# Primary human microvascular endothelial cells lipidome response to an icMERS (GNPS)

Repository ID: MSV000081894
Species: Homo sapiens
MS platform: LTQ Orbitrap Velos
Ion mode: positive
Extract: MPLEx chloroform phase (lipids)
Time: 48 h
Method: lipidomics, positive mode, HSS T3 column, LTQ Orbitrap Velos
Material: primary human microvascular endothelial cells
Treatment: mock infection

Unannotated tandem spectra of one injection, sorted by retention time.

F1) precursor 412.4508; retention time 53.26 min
156.1744=919
184.2057=555
212.2369=3774
216.2317=410
240.2681=3879
244.2631=407
268.2993=626
296.3305=910
300.3255=245
394.4398=1410
412.4504=9999

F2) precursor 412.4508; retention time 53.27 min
212.2543=2796
240.2843=3780
300.3398=2205
394.4374=9999

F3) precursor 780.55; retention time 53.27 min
146.9815=6733
184.0731=4133
575.5022=3708
597.4836=9999
721.4760=5444
780.5491=3154

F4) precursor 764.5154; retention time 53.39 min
95.0851=519
184.0730=9999
227.2002=4372
255.2315=1891
283.2627=4311
313.2733=464
623.5024=5839

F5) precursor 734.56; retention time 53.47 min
184.0665=9999
185.0681=2563
186.0614=1072

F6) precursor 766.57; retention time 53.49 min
184.0762=8788
227.1755=557
283.2629=676
284.2913=579
623.6116=574
624.7592=1420
625.5851=9999

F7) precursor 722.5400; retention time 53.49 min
184.0297=7236
185.0344=2119
186.0576=910
359.2449=3462
361.3578=2480
362.2453=7250
364.2313=9999
581.4714=496
598.6059=780
662.5379=1056
704.5102=2832

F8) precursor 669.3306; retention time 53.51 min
256.1560=820
295.3575=6381
340.0182=1286
544.6339=2677
545.5119=2385
552.6113=871
567.4319=948
611.6485=1259
612.5740=1035
613.5367=5532
650.8829=3418
651.7649=9999
652.4261=9984
660.7688=1053

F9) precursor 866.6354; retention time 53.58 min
184.0757=1844
680.6965=545
681.6613=9999
735.6815=561
808.6745=3388
848.7388=624

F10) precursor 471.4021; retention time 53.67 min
134.9845=3667
247.1283=3042
359.2832=9999

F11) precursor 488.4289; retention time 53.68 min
149.0796=687
203.9344=581
219.2525=559
220.1955=852
234.1689=1155
334.2628=454
431.2432=1016
432.2883=3314
433.1261=1012
442.4800=519
444.4850=2687
470.5103=9999
471.4145=8610
472.0478=407

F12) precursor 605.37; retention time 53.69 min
95.0852=434
265.2523=477
493.2495=3440
549.3119=9999
605.3743=4423

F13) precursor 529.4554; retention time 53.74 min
217.2335=504
220.1940=793
221.2628=586
412.4821=9999
473.4086=1330
510.5693=604
511.5385=4855
512.4830=2452

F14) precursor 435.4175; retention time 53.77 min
239.2294=932
253.2072=796
267.2344=1145
281.2417=1444
291.2947=817
295.2679=1732
309.2633=1910
323.2812=1703
337.3173=1911
351.3328=2179
365.3376=1366
379.3519=993
399.3994=1203
417.3835=9999

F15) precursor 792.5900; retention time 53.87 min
184.0805=4692
605.6257=439
606.6744=612
607.6562=3137
649.7052=806
650.7063=2676
651.6017=9999

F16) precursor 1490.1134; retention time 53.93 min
732.6448=9145
746.6937=1412
758.6711=9999
772.6953=1488
915.7509=490
941.7738=537
1431.1343=546

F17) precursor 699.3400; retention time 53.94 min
184.0730=6406
307.1083=595
363.1709=9999
419.2333=7372
475.2953=1665

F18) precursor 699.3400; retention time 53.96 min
184.1346=1019
309.3073=461
362.6674=579
363.3216=1418
391.4161=525
419.1902=5727
473.6976=475
475.2899=9999
640.6622=1251
641.6458=865
643.6226=729
680.6329=1027
681.6211=4282
682.4760=643

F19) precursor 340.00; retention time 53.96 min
91.0081=925
104.0160=474
105.0239=728
121.0189=790
130.9911=9368
196.9828=1705
218.9845=885
230.0204=833
263.0101=476
276.0422=8182
340.0041=9999

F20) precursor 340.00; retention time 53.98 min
131.0422=861
179.1552=524
218.9639=1954
262.9986=1420
265.3101=846
276.0479=9999
304.3777=942
321.3702=801
322.3644=4011

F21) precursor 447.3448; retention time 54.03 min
99.1084=2092
141.1289=7782
149.1265=536
289.0845=9999
307.2069=3127

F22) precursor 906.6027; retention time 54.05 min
309.3752=3828
504.4377=2849
624.4297=2127
625.5533=1799
627.5753=1214
629.7745=1176
723.7065=3610
755.8730=1683
846.7372=8603
847.7704=9999
848.7166=2441
871.8033=1510
888.8273=9511
889.7435=6249

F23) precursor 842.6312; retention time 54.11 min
184.0554=6454
655.5854=503
656.7825=1124
657.6476=9999
784.7490=571

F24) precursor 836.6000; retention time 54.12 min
184.0244=9999
185.0409=2496
186.0418=823
651.5497=2680

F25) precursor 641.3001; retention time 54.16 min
267.2093=5117
340.0121=2381
622.9245=447
624.2129=9999

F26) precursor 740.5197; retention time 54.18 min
91.0537=600
95.0850=1166
105.0693=520
109.1007=722
119.0851=928
123.1165=550
133.1008=756
184.0729=9272
203.1789=1418
239.2366=817
313.2729=8471
330.2781=804
367.2829=632
599.5014=9999

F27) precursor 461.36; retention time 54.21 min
97.0943=483
113.1064=760
141.1338=8145
149.0592=1202
155.1547=6262
289.1656=9999
303.0948=8893
307.1852=4214
321.3355=3153
403.4003=543
405.4263=843
442.7182=646
443.4979=3505
444.4386=482

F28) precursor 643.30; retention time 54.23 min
267.2442=2915
268.2819=1240
269.3162=1632
340.1393=405
340.9598=781
342.0852=1489
624.5081=727
625.7340=4216
626.4161=9999

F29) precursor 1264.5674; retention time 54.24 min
265.1663=2927
309.3841=4330
331.3720=2601
556.5464=3082
574.7637=2415
575.6993=2737
656.5172=3266
682.5359=3477
836.0154=5300
917.8066=4058
1061.9890=9999
1153.0541=3505
1246.0707=5568
1249.5924=5723

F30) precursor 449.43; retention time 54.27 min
225.2006=1891
239.1872=1965
253.2137=2173
267.2679=2695
281.2415=2544
295.2872=2661
309.3063=3552
323.2953=2795
337.3137=1975
351.3654=1889
365.3456=2837
379.3948=1788
393.3971=1714
431.4821=9999

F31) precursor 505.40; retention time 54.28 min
123.1308=612
165.1257=523
193.1805=469
239.2249=480
326.4010=965
447.5303=865
449.4462=2964
459.5535=485
469.5406=669
487.4588=9999
488.4252=1254

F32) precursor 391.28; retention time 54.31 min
71.0921=1527
113.1205=3076
149.0465=9999
167.0264=2063
261.0814=1656
279.1414=9618
373.4174=1854

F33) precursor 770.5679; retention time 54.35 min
184.0613=9999
629.5810=3144
647.5396=502
710.5366=975
711.5067=2225
727.5502=712
753.1704=1499

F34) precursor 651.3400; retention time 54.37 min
295.2688=3506
322.0101=5825
339.3305=453
340.3384=429
594.1469=804
595.3929=4218
633.0972=1100
634.2568=9999

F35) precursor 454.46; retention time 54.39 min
167.1720=1052
380.4626=823
398.4361=421
401.4725=926
408.3908=523
419.4592=9999
436.5167=2505
437.4659=4797

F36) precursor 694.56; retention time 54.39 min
184.0729=9999
185.0765=2661
186.0773=1262
694.5612=704

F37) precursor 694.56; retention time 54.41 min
184.0526=9999
185.0627=3274
186.0612=1477
676.8430=457

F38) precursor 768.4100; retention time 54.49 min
146.9814=1900
184.0729=9999
185.0763=533
339.2888=745
340.2919=1005
341.2948=543
563.5016=1044
585.4839=2385
626.5203=575
627.5249=5146
709.4747=1361

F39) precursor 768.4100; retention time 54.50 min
184.0856=525
585.5724=401
625.6011=721
626.6390=1399
627.6129=9999
709.5468=2915
751.3598=4545

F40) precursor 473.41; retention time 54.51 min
132.1204=1278
134.9835=4182
135.9956=1402
137.0413=1168
177.0346=483
247.1809=1371
248.1636=2561
249.1668=1732
359.3133=1820
360.3340=6640
361.2833=9999
417.3253=2717
454.5149=454
455.5595=1616

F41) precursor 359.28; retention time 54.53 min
101.9601=3044
121.1001=3107
153.9526=2436
245.8202=2842
251.0464=9999
268.1067=2899
277.2863=2747
295.1934=2947
303.1135=4766
344.8247=3406
354.7361=2655

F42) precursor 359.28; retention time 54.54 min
109.1121=5469
131.1268=4870
135.1512=8970
191.1806=7259
205.2482=2797
231.2846=2953
233.2004=6006
247.1420=8393
251.1415=3677
277.3043=2668
303.1032=9999
317.2608=8985
327.2321=3635
341.3780=6001

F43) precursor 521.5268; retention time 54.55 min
109.0613=1471
111.0934=1299
123.0917=2161
125.1181=1787
139.0929=1343
151.1342=3185
165.1573=1721
179.1689=1253
193.1714=3410
284.3382=1294
285.3524=1438
485.5107=2921
502.5970=1000
503.4799=9999

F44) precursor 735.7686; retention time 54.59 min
184.0728=9999
185.0763=1587
186.0769=701
368.3878=1316

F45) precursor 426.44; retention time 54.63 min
102.0907=2119
179.0024=3008
194.9958=5911
210.9914=4054
247.0630=5288
261.0805=2566
263.0581=6281
265.0745=4423
279.0889=2500
281.0703=2017
300.3241=5448
347.1443=1955
396.4198=9999
408.4170=5759

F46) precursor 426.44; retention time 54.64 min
179.0535=4245
195.0256=1608
247.1295=4589
259.2432=6616
261.0841=4790
262.9944=1967
279.0429=1067
329.3046=2866
347.2865=1384
370.4077=2384
391.4320=1251
397.3557=1254
408.3943=9999
409.4852=4419

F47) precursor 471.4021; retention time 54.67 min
135.0153=3625
200.9843=460
247.1918=3100
359.1819=9999

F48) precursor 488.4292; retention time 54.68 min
236.2853=483
250.3022=1886
362.3926=1176
444.4901=435
470.5140=3001
471.4978=9999

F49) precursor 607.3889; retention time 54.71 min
495.2975=1094
551.3173=9999

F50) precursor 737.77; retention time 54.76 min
184.0731=9999
185.0766=1728
186.0775=620
354.3368=772
361.2726=780
362.2759=1046
368.3879=2907
369.3915=5424
370.3947=2800
387.2917=482
388.2906=696

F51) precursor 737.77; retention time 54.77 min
368.4332=4731
369.4041=9999
370.3923=5029
376.2445=908
377.2645=701
719.6776=487

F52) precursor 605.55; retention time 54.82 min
135.1792=585
137.1023=666
151.1384=596
163.1712=489
247.2491=1893
249.2632=644
265.2688=9999
267.3008=3371
321.2929=2285
531.6074=2029
549.3758=6550
569.4808=629
586.5800=767
587.6453=4078

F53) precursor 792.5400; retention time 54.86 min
184.1029=1334
606.6653=433
607.6204=1991
651.6025=9999

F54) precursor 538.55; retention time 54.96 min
214.0291=489
464.5540=525
503.4966=478
520.5718=6317
521.4770=9999

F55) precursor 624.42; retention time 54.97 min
104.1067=4226
105.1097=1055
123.0804=489
255.2316=1867
272.1880=429
392.4244=652
439.3654=455
511.2597=1581
512.2631=5800
567.3212=1120
568.3255=9999

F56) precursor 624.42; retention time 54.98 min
255.0821=466
339.3915=905
368.4450=470
512.2188=652
561.6450=909
566.7215=579
567.4340=1247
568.3636=9999
569.4500=1152
588.5338=443
589.5929=1020
605.6013=911
606.7094=5976
607.4982=3154

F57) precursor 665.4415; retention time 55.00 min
309.3529=1426
371.0641=6615
419.3189=504
552.4418=462
553.4406=1491
581.5346=441
605.7040=943
607.4688=609
608.4850=1893
609.5357=9999
630.7964=1188
646.7736=770
647.6683=5400
648.6142=3033

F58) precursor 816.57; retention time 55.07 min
184.0505=1666
631.6110=9999
675.6025=3913

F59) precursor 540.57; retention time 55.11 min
522.6526=9999
523.6273=6954

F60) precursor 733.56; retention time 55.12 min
184.0344=9999
185.0688=2425
186.0768=456
715.7179=1318

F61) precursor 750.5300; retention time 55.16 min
364.2831=8129
365.2794=9999
366.2617=4807
385.2944=1874
386.3182=3803
387.2980=3056
390.3094=1373
393.3640=601
609.5748=1540
732.5555=4375

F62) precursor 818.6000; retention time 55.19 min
184.0568=9999
633.6252=1503
677.5921=943
759.5284=1105

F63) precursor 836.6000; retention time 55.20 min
184.0537=4541
185.0281=1122
186.0540=450
651.5546=9999

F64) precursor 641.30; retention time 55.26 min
267.2817=3944
309.3625=2358
339.9751=1677
585.4693=3325
622.8245=1684
624.1100=9999

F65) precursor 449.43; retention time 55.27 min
225.1665=1694
239.2951=1784
253.2025=2282
267.2081=2627
281.2516=2405
291.2675=1795
295.2311=2450
309.2705=3159
323.3253=2710
337.2910=1894
351.3245=1998
365.4400=2527
393.3893=1748
431.4463=9999

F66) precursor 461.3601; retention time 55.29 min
83.0908=820
99.1244=4419
141.1015=8423
149.0139=1512
155.1251=6448
167.1358=469
191.2300=415
289.0760=9999
303.1930=8833
307.1769=3965
321.1842=4424
405.3859=1926
442.5414=506
443.4287=4818

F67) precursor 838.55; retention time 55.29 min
95.0851=467
123.1164=970
124.9996=478
184.0729=9999
185.0767=1863
186.0774=1356
207.9977=1548
216.1227=2602
217.1262=637
283.2612=435
340.3200=3923
341.3261=2323
624.5016=896
653.5482=1819

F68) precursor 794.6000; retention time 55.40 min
184.0525=9999
185.0612=1838
186.0648=514
611.5837=857
652.6414=533
653.6315=4360
735.6121=3982

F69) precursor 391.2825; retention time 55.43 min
71.0850=1478
113.1186=3012
149.0295=9999
167.0116=1793
261.1412=1332
279.1765=8442
373.4027=1681

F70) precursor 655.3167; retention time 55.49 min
281.2481=4711
340.0094=2001
341.3960=446
371.3264=422
599.5815=429
636.6769=967
638.1475=9999

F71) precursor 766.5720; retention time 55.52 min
184.0700=9999
526.3732=1229
625.5820=5082

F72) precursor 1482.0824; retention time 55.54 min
98.9836=525
124.9995=1321
184.0730=9999
185.0765=1102

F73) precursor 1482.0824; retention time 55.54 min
716.5690=2512
734.6151=6284
735.5639=7128
736.6142=6987
746.6219=5541
747.5985=9999
748.6304=5346
749.6381=1080
750.6720=1110
761.6053=914
762.6284=894
766.5583=4838
1422.8273=625
1423.5574=721

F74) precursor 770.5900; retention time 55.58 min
184.0263=9999
185.0377=2646
186.0531=899
629.5095=712
727.4963=2949

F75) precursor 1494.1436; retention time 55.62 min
734.6765=9608
735.5881=2717
748.6632=1418
749.6670=423
760.6682=9999
761.5704=3134
774.6853=1428
775.7050=410
917.6890=542
943.7188=615
1435.1285=465

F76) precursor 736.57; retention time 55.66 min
184.0730=9999
185.0765=2600
186.0772=1058

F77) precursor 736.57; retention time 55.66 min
184.0736=9999
185.0428=2697
186.0923=1033

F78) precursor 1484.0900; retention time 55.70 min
716.6006=2785
718.6830=9999
732.7285=1279
735.8732=961
736.7946=724
742.6722=995
747.9263=1350
749.7621=1872
750.6902=1023
766.7705=7885
768.6716=6030
780.8195=2093
782.8499=1423
949.9581=898

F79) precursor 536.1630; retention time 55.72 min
147.0654=1514
149.0446=4697
167.0551=598
221.0839=1349
223.0632=1051
239.0943=450
281.0505=9999
299.0612=7128
326.9653=1300
341.0170=1493
344.9758=1576
359.0276=1122
415.0359=5248

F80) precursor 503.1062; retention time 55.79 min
147.0653=3237
149.0446=9999
167.0548=998
221.0840=2296
239.0936=801
281.0505=9252
299.0614=6816
326.9655=2549
341.0169=2306
344.9756=4231
359.0271=1573
415.0358=4853

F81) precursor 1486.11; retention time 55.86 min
718.6349=7333
732.6802=1229
768.6829=9999
769.5448=456
782.7552=2124
901.8351=466
951.8090=638

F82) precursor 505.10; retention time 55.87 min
147.0655=3164
149.0445=9999
151.0411=2688
221.0839=1748
281.0504=4113
282.0511=1833
283.0475=5869
299.0605=2993
300.0611=1542
301.0579=3816
328.9617=2688
343.0131=1515
346.9730=3342
417.0330=2264

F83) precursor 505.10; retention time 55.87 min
221.0606=1236
222.1682=583
223.2303=1516
281.0711=6620
282.0872=3735
283.0750=9999
299.1101=1297
300.0754=792
301.1236=2135
341.1354=695
343.1082=2387
415.1414=748
416.2366=994
417.0796=6098

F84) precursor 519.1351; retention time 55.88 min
281.0502=4887
299.0039=1442
501.5186=724
503.0804=9999

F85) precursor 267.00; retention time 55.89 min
266.0196=2435
266.2258=62
266.2384=68
266.2838=9999
266.9604=68
267.0163=2480
267.2115=73
267.2870=2303

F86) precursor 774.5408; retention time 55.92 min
385.2898=3042
390.2625=9999
633.5224=491
756.5858=1450

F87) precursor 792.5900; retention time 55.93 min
184.0692=4545
526.3802=409
607.6566=1112
651.5974=9999
734.6334=706

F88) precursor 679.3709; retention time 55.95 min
305.3509=1733
322.0392=4072
323.3064=9999
623.4856=1398
661.5886=2047
662.4153=9389

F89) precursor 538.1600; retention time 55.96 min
147.0653=2395
149.0445=7690
151.0411=2164
221.0835=1730
281.0504=8471
282.0510=3918
283.0476=9999
299.0609=6528
300.0610=2712
301.0582=7138
343.0148=1626
346.9727=2221
361.0254=1669
417.0336=9364

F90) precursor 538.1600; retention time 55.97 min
281.0551=680
282.9763=1058
505.0741=3901
520.5197=1122
521.1693=9999

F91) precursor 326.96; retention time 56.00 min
233.0362=5985
311.9403=9999
